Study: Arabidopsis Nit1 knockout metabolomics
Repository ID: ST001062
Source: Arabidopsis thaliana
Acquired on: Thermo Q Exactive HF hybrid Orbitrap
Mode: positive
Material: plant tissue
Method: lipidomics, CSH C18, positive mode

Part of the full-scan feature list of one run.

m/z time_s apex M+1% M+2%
214.0743 641 7.4e5 - -
952.8336 641 1.0e6 66 29
714.6772 641 5.4e5 54 -
203.1797 641 5.0e5 - -
1074.0005 642 1.4e6 72 33
173.6595 642 1.1e6 - -
285.2580 642 1.1e6 - -
299.2738 642 1.1e6 22 -
715.5805 642 9.6e5 67 -
257.2267 642 8.7e5 11 -
243.2111 642 8.5e5 - -
175.1487 642 7.4e5 - -
161.1327 642 7.2e5 - -
147.1171 642 7.0e5 - -
173.6644 642 6.8e5 - -
132.1385 642 6.2e5 - -
173.9104 642 5.9e5 - -
135.1170 642 5.9e5 - -
677.6246 642 5.8e5 61 -
189.1640 642 5.8e5 - -
214.1007 643 1.4e6 - -
562.5359 643 8.2e5 43 -
327.3051 643 5.6e5 - -
880.7920 644 5.2e6 71 23
795.7002 644 1.1e6 54 -
778.7445 644 8.0e5 55 -
824.7718 644 7.9e5 - -
992.8449 646 5.0e6 66 26
885.7473 646 8.0e5 - -
850.7875 646 5.8e5 56 28
997.8002 646 2.2e6 76 29
747.6090 646 1.3e6 67 -
738.7136 646 5.3e5 62 -
132.1385 647 5.9e5 - -
902.8190 648 1.6e6 71 27
409.3836 648 1.2e6 35 -
876.8032 648 1.1e6 - -
907.7740 648 7.5e5 64 -
749.6966 648 6.3e5 54 14
877.8064 649 6.6e5 36 -
881.7564 649 5.1e5 70 25
830.7765 650 6.5e5 70 13
414.2703 650 8.2e5 - -
413.2670 652 2.9e6 - -
848.5815 652 6.0e5 52 28
424.7943 652 2.1e6 55 -
411.7865 652 1.6e6 - -
317.1154 652 6.0e5 - -
130.1615 653 5.3e5 - -
928.8348 653 1.4e6 57 22
822.5662 653 6.1e5 62 -
933.7904 653 5.9e5 76 15
412.2881 654 9.4e5 38 -
163.1331 654 1.8e6 - -
236.0728 654 1.6e6 11 -
214.1020 654 1.5e6 - -
701.6228 655 8.0e5 46 -
983.8205 655 7.0e5 64 -
150.0270 655 3.4e6 - -
978.8657 655 1.8e6 80 -
696.6673 655 7.4e5 54 -
233.1126 656 6.4e5 - -
214.0805 656 2.0e6 - -
216.0948 656 1.1e6 - -
214.0743 656 6.6e5 - -
980.8679 657 1.5e6 55 18
939.9132 657 5.9e5 72 27
868.8292 658 9.3e5 - -
890.7631 658 5.6e5 46 16
806.5349 659 1.3e6 45 24
954.8507 659 1.3e6 58 23
830.7767 659 1.2e6 65 24
913.7792 659 1.2e6 65 30
403.7709 659 9.6e5 49 -
613.5720 659 7.0e5 63 -
959.8058 660 5.8e5 63 27
844.7921 662 1.0e6 78 46
784.5503 662 6.1e5 60 -
839.7062 662 5.7e5 65 -
562.5357 662 1.3e6 39 -
810.7925 662 1.0e6 55 14
395.3679 662 8.3e5 27 -
463.4306 662 8.2e5 41 -
327.3051 662 7.4e5 27 -
815.7481 662 7.2e5 61 -
325.2897 662 5.8e5 13 -
726.7136 662 5.6e5 50 -
177.1642 662 5.0e5 - -
425.8020 666 3.7e6 47 -
131.1626 666 2.8e6 - -
130.1616 666 5.6e5 - -
908.8234 666 3.7e6 67 22
850.5974 666 1.1e6 47 15
913.7789 666 1.1e6 57 22
410.7787 666 5.2e5 54 -
279.1454 666 5.0e5 - -
397.3835 668 4.6e6 31 6
747.6089 668 1.9e6 50 15
1025.8315 668 1.5e6 84 30
562.5356 668 1.5e6 43 6
